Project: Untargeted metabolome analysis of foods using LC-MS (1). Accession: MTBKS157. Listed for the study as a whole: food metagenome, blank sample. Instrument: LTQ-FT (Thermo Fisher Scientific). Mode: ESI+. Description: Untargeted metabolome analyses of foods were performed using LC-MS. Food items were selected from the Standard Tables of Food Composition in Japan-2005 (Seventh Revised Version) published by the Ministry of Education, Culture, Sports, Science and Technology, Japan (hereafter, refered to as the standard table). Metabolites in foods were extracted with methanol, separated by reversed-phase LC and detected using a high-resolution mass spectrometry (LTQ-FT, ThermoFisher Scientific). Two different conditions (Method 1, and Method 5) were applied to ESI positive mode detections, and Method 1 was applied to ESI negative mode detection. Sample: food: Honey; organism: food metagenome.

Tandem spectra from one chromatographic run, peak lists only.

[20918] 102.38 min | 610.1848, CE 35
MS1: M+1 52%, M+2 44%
# mz	relative abundance
221.170	105
250.034	21
252.201	44
256.125	76
267.181	284
268.023	65
269.014	117
281.046	123
282.272	14
283.151	71
286.953	129
301.081	52
341.266	54
353.231	67
355.134	804
356.104	549
357.126	999
371.175	20
372.196	17
417.104	19
489.834	25
495.515	25
507.272	21
534.233	16
551.408	22
555.497	27
575.371	14
578.133	17
578.902	64
581.147	45
593.231	178
594.469	84
595.313	112

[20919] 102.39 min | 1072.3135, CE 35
# mz	relative abundance
339.379	490
501.434	368
562.507	370
582.418	208
769.339	248
1013.086	999

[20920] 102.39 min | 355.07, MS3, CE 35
# mz	relative abundance
267.004	999
267.625	15
269.012	10
284.427	18
285.057	119
308.108	22
339.235	69

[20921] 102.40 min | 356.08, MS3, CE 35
# mz	relative abundance
267.112	288
268.112	999
284.845	27
285.618	67
286.233	15
308.450	14
309.279	10
340.009	47

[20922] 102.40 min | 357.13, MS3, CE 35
# mz	relative abundance
219.001	41
267.340	638
269.094	999
284.960	90
286.161	90
308.040	34
309.966	74
341.062	138

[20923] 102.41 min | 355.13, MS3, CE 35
# mz	relative abundance
267.161	999
284.847	150

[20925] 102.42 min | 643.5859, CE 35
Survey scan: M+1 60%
# mz	relative abundance
237.106	199
238.288	119
274.131	152
282.245	84
283.339	257
305.244	115
306.845	302
347.420	61
401.420	82
404.377	431
434.176	83
488.706	177
507.291	76
508.462	418
527.428	34
547.972	274
558.478	362
573.437	56
576.573	128
583.604	120
593.703	82
599.244	96
612.315	379
625.322	572
626.331	999

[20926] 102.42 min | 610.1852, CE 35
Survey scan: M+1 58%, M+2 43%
# mz	relative abundance
235.191	15
249.097	15
253.043	16
261.858	24
265.087	17
267.044	164
268.048	86
269.103	95
281.274	64
282.115	51
283.076	68
284.926	26
286.810	40
298.245	17
308.125	16
342.029	37
355.062	592
356.095	563
357.123	999
364.922	37
371.311	26
372.230	67
373.150	38
417.044	35
422.828	15
463.216	37
491.329	36
507.329	19
518.703	14
534.706	31
556.732	16
575.397	35
581.141	13
593.721	61
594.565	19
595.236	161

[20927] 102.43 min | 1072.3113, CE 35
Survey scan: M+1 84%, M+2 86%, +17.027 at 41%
# mz	relative abundance
622.861	341
831.751	505
934.292	999

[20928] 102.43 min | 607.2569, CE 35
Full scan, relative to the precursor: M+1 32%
# mz	relative abundance
229.143	12
447.321	14
487.221	38
505.163	18
519.325	116
520.405	17
525.408	12
529.179	20
533.873	14
547.352	919
548.356	233
556.720	19
561.458	19
575.529	41
578.287	11
579.407	999
580.448	220
588.219	18
589.305	83

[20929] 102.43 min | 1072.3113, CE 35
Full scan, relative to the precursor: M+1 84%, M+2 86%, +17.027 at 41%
# mz	relative abundance
623.174	222
908.603	450
1038.020	132
1044.034	337
1055.908	999
1057.032	120

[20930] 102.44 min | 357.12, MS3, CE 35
# mz	relative abundance
266.981	190
267.974	219
269.035	999
285.897	68
286.883	254
308.868	67
340.928	43

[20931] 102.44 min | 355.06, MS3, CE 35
# mz	relative abundance
120.368	44
267.196	999
284.901	70
307.802	55
339.455	36

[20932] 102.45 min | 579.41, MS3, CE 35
# mz	relative abundance
360.334	21
445.558	18
447.755	13
491.388	13
501.256	11
506.604	20
519.430	999
520.420	156
533.554	33
534.654	62
547.305	62
551.357	84
561.656	41

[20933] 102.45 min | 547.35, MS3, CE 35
# mz	relative abundance
271.328	74
433.040	24
446.555	15
447.222	168
448.703	123
462.354	58
463.526	233
474.383	172
475.344	999
476.287	238
487.525	45
489.766	76
490.511	52
491.454	194
492.442	43
502.344	101
503.385	152
504.377	52
518.534	102
519.211	352
520.289	121
529.321	22
532.453	115

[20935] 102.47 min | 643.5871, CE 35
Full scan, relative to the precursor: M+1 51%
# mz	relative abundance
220.863	202
286.913	121
287.870	169
394.139	424
398.428	264
409.935	110
433.681	146
442.066	296
470.828	132
494.473	279
496.722	131
543.310	146
612.525	157
625.455	355
626.443	999

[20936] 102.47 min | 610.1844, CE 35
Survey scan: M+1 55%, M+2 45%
# mz	relative abundance
219.133	24
222.071	22
265.118	27
267.093	309
268.033	125
269.108	136
273.064	23
281.072	75
282.104	37
283.147	54
295.103	29
309.283	26
343.023	19
355.043	880
356.072	947
357.145	999
370.869	135
371.753	49
372.920	98
404.405	33
416.006	19
417.026	17
463.281	19
491.775	30
507.378	20
544.552	18
553.299	17
555.641	36
559.142	12
563.463	59
578.507	47
579.295	31
581.298	34
593.711	36
594.837	130
595.583	45

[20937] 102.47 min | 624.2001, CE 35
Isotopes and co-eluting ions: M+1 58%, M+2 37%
# mz	relative abundance
185.955	151
326.048	357
341.099	999
355.176	540
368.652	274
392.336	581
395.358	227
495.163	369
503.550	370
533.175	268
539.675	406
540.305	370
547.245	418
550.447	224
553.404	257
561.824	230
563.282	224
578.795	136
582.290	180
593.134	693
604.815	513
606.064	605
606.797	274

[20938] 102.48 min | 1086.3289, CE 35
# mz	relative abundance
429.215	391
1033.642	915
1068.801	999

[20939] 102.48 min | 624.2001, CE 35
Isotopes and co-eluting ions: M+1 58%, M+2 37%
# mz	relative abundance
266.806	63
281.914	57
299.263	78
313.303	28
326.966	88
329.248	39
345.177	42
346.923	130
355.406	71
356.176	229
364.933	74
371.446	30
373.327	999
379.097	48
480.671	62
481.388	30
497.784	47
518.253	79
525.333	56
526.528	106
538.413	47
540.606	74
543.179	39
547.115	24
557.235	151
559.034	48
561.420	62
564.371	42
566.240	69
569.536	100
570.866	54
576.086	104
579.073	69
594.316	39
606.720	530
607.418	105

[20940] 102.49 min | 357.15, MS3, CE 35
# mz	relative abundance
267.131	416
268.005	298
269.161	999
286.902	100
302.955	28
308.802	28
309.936	84
310.973	14
341.186	79

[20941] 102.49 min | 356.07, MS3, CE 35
# mz	relative abundance
267.062	453
268.018	999
284.726	33
286.021	15
309.303	14

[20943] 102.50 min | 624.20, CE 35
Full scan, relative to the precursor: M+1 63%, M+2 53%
# mz	relative abundance
211.062	156
218.241	232
250.277	80
321.782	154
355.205	999
363.277	155
371.405	859
399.140	186
419.907	250
426.113	196
441.312	554
495.473	264
505.657	316
516.367	78
541.550	387
543.261	300
556.251	181
557.699	86
561.647	530
567.364	195
568.419	200
569.202	188
575.369	357
586.213	86
593.345	292
605.582	189
606.659	878

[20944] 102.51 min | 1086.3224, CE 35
# mz	relative abundance
342.002	182
355.256	154
446.077	456
858.207	255
958.485	670
1037.679	999
1038.444	432
1043.871	209
1052.807	287
1069.698	725
1070.806	459

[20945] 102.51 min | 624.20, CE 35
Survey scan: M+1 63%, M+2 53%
# mz	relative abundance
251.968	66
267.210	119
339.353	66
344.894	98
353.058	195
355.220	161
356.962	24
368.427	152
373.168	999
381.139	100
391.108	174
414.034	39
519.539	66
530.018	150
540.256	68
557.669	43
558.461	74
565.431	24
569.299	47
577.911	235
595.204	43
597.460	75
606.763	437
608.416	109

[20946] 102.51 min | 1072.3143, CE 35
# mz	relative abundance
795.485	878
913.074	999

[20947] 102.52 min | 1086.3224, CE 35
# mz	relative abundance
329.082	301
355.141	161
359.669	215
423.475	531
777.452	818
802.150	939
804.834	198
926.849	999
934.843	356
950.806	379
1005.759	457

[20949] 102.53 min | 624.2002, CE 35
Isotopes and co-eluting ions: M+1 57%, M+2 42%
# mz	relative abundance
209.853	50
267.270	93
285.196	242
314.362	173
354.758	282
355.439	156
358.964	76
371.311	95
377.757	146
418.448	168
451.687	195
461.328	148
490.043	204
537.075	117
538.362	61
559.261	61
559.927	82
574.497	441
575.323	224
577.198	665
578.348	92
591.100	145
605.361	792
606.667	999

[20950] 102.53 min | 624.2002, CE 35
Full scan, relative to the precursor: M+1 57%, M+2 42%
# mz	relative abundance
177.156	85
208.954	306
268.308	104
281.052	29
287.859	95
311.789	98
354.850	114
356.005	404
371.365	139
373.175	999
374.725	81
390.797	565
425.374	116
507.047	98
523.022	187
569.600	214
575.351	205
578.839	46
593.435	76
606.904	770
608.212	191

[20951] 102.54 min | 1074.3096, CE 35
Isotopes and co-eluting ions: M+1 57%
# mz	relative abundance
316.833	288
457.870	997
765.879	701
782.785	969
971.804	454
1014.781	665
1033.578	999
1061.500	454

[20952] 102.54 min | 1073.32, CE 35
# mz	relative abundance
649.597	978
757.411	999
864.115	798

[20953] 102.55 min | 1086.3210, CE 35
# mz	relative abundance
329.098	234
341.008	158
582.079	264
607.583	999
643.427	419
997.719	172
1036.557	495
1069.231	188

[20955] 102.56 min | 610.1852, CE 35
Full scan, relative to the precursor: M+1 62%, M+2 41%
# mz	relative abundance
221.177	30
265.043	14
267.097	154
281.157	98
327.339	25
355.085	999
370.927	68
415.175	46
488.953	21
576.951	36
591.588	42
592.644	22

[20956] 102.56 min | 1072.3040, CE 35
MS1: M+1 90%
# mz	relative abundance
477.418	617
635.934	525
773.533	476
817.825	292
823.337	576
909.699	707
1003.510	999
1023.172	266
1053.611	430

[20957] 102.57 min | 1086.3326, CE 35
# mz	relative abundance
341.166	244
397.178	164
428.968	151
653.464	347
834.939	234
839.346	176
896.606	110
1037.352	283
1049.458	559
1070.481	999

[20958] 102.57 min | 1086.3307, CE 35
# mz	relative abundance
428.781	547
617.075	212
618.803	429
695.304	195
832.790	999
905.409	341
1007.171	107
1069.724	502

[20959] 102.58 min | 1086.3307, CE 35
# mz	relative abundance
650.024	999
953.424	663
1036.330	643
1052.001	648
1055.825	153

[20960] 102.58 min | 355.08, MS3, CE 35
# mz	relative abundance
267.054	999
267.860	16
285.153	161
307.712	25

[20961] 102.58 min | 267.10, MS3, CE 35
# mz	relative abundance
250.959	999
257.015	32

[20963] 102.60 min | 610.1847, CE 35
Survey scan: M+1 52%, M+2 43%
# mz	relative abundance
221.042	44
248.872	10
251.225	12
266.996	166
281.187	82
284.977	10
327.342	30
355.126	999
371.051	61
415.090	22
488.861	13
591.524	26
592.733	23
